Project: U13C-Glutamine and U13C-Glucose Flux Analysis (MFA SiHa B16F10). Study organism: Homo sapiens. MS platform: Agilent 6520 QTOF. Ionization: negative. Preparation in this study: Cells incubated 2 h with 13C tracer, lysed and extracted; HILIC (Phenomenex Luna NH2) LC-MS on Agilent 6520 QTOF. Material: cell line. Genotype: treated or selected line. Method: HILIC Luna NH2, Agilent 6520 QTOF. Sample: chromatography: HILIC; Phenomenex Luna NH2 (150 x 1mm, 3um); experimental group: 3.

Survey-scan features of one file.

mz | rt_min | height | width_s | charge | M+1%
604.928 | 11.55 | 1.9e3 | 17 | - | -
715.031 | 11.55 | 1.8e3 | 12 | - | -
373.010 | 11.55 | 1.5e3 | 60 | - | -
668.996 | 11.55 | 1.2e3 | 49 | - | -
510.022 | 11.57 | 1.3e3 | 51 | - | -
291.008 | 11.57 | 1.2e3 | 38 | - | -
455.012 | 11.58 | 1.2e3 | 52 | - | -
716.926 | 11.58 | 1.2e3 | 12 | - | -
528.952 | 11.58 | 1.0e3 | 7 | - | -
402.991 | 11.60 | 1.7e3 | 51 | - | -
546.903 | 11.60 | 1.3e3 | 54 | - | -
692.947 | 11.60 | 1.1e3 | 10 | - | -
710.887 | 11.62 | 2.1e3 | 24 | - | -
628.890 | 11.62 | 2.0e3 | 56 | - | -
428.020 | 11.62 | 1.7e3 | 65 | - | -
386.941 | 11.62 | 1.6e3 | 39 | - | -
451.161 | 11.62 | 1.5e3 | 57 | - | -
211.072 | 11.62 | 1.3e3 | 19 | - | -
568.891 | 11.62 | 1.2e3 | 26 | - | -
810.812 | 11.62 | 1.1e3 | 7 | - | -
638.942 | 11.62 | 1.0e3 | 12 | - | -
146.028 | 11.63 | 2.2e3 | 78 | - | -
462.926 | 11.63 | 1.6e3 | 43 | - | -
533.984 | 11.63 | 1.1e3 | 20 | - | -
320.975 | 11.65 | 1.6e3 | 33 | - | -
389.027 | 11.65 | 1.3e3 | 69 | - | -
143.021 | 11.67 | 3.2e3 | 75 | - | -
285.099 | 11.67 | 3.2e3 | 123 | - | -
586.996 | 11.67 | 1.9e3 | 47 | - | -
235.181 | 11.68 | 2.0e3 | 43 | - | -
575.994 | 11.68 | 1.9e3 | 49 | - | -
552.032 | 11.68 | 1.9e3 | 43 | - | -
599.232 | 11.68 | 1.9e3 | 46 | - | -
494.993 | 11.68 | 1.5e3 | 38 | - | -
686.918 | 11.68 | 1.3e3 | 21 | - | -
518.966 | 11.68 | 1.2e3 | 19 | - | -
820.999 | 11.68 | 1.2e3 | 11 | - | -
680.953 | 11.70 | 2.4e3 | 63 | - | -
334.131 | 11.70 | 1.3e3 | 25 | - | -
714.935 | 11.70 | 1.3e3 | 10 | - | -
738.993 | 11.72 | 2.7e3 | 44 | - | -
628.881 | 11.72 | 2.0e3 | 11 | - | -
708.892 | 11.72 | 1.3e3 | 19 | 1 | 44
657.994 | 11.72 | 1.2e3 | 52 | - | -
634.036 | 11.72 | 1.2e3 | 46 | - | -
466.175 | 11.72 | 1.1e3 | 50 | - | -
307.027 | 11.72 | 1.0e3 | 39 | - | -
814.877 | 11.72 | 1.0e3 | 38 | - | -
155.047 | 11.73 | 3.5e3 | 23 | - | -
715.031 | 11.73 | 2.3e3 | 18 | - | -
544.920 | 11.73 | 1.9e3 | 64 | 1 | 35
493.992 | 11.75 | 2.3e3 | 69 | - | -
874.892 | 11.75 | 1.4e3 | 47 | - | -
466.952 | 11.75 | 1.4e3 | 89 | - | -
470.030 | 11.77 | 2.7e3 | 56 | - | -
526.977 | 11.77 | 2.2e3 | 50 | - | -
715.018 | 11.77 | 1.9e3 | 27 | - | -
762.954 | 11.77 | 1.4e3 | 14 | - | -
704.867 | 11.77 | 1.3e3 | 26 | - | -
500.905 | 11.77 | 1.0e3 | 46 | - | -
604.934 | 11.78 | 2.5e3 | 34 | - | -
224.022 | 11.78 | 1.8e3 | 38 | - | -
550.943 | 11.78 | 1.7e3 | 15 | - | -
302.951 | 11.78 | 1.1e3 | 19 | - | -
422.992 | 11.80 | 3.7e3 | 70 | - | -
792.898 | 11.80 | 1.9e3 | 43 | - | -
259.112 | 11.80 | 1.3e3 | 5 | - | -
560.971 | 11.80 | 1.2e3 | 38 | - | -
692.946 | 11.80 | 1.2e3 | 12 | - | -
630.945 | 11.80 | 1.2e3 | 9 | - | -
143.107 | 11.80 | 1.1e3 | 124 | - | -
465.174 | 11.82 | 2.8e3 | 50 | - | -
774.959 | 11.82 | 1.4e3 | 29 | - | -
652.872 | 11.82 | 1.3e3 | 9 | - | -
174.055 | 11.82 | 1.1e3 | 21 | - | -
598.951 | 11.83 | 2.8e3 | 71 | - | -
444.974 | 11.85 | 2.7e3 | 59 | - | -
347.018 | 11.85 | 1.1e3 | 49 | - | -
533.984 | 11.85 | 1.1e3 | 38 | - | -
626.912 | 11.87 | 1.7e3 | 35 | - | -
650.887 | 11.87 | 1.6e3 | 32 | - | -
732.880 | 11.87 | 1.3e3 | 31 | 1 | 45
762.945 | 11.87 | 1.2e3 | 10 | - | -
706.853 | 11.87 | 1.2e3 | 8 | - | -
314.958 | 11.87 | 1.1e3 | 7 | - | -
516.950 | 11.88 | 3.4e3 | 82 | - | -
696.982 | 11.88 | 2.1e3 | 55 | - | -
232.926 | 11.88 | 1.9e3 | 32 | - | -
330.995 | 11.88 | 1.6e3 | 67 | - | -
478.970 | 11.88 | 1.2e3 | 52 | - | -
816.868 | 11.88 | 1.2e3 | 39 | - | -
706.841 | 11.88 | 1.2e3 | 36 | - | -
446.959 | 11.88 | 1.2e3 | 39 | - | -
418.959 | 11.88 | 1.1e3 | 16 | - | -
474.941 | 11.88 | 1.1e3 | 5 | - | -
710.890 | 11.90 | 2.2e3 | 36 | 1 | 41
734.868 | 11.90 | 1.6e3 | 58 | - | -
716.918 | 11.90 | 1.4e3 | 44 | - | -
491.050 | 11.90 | 1.3e3 | 25 | - | -
622.877 | 11.92 | 1.1e3 | 27 | - | -
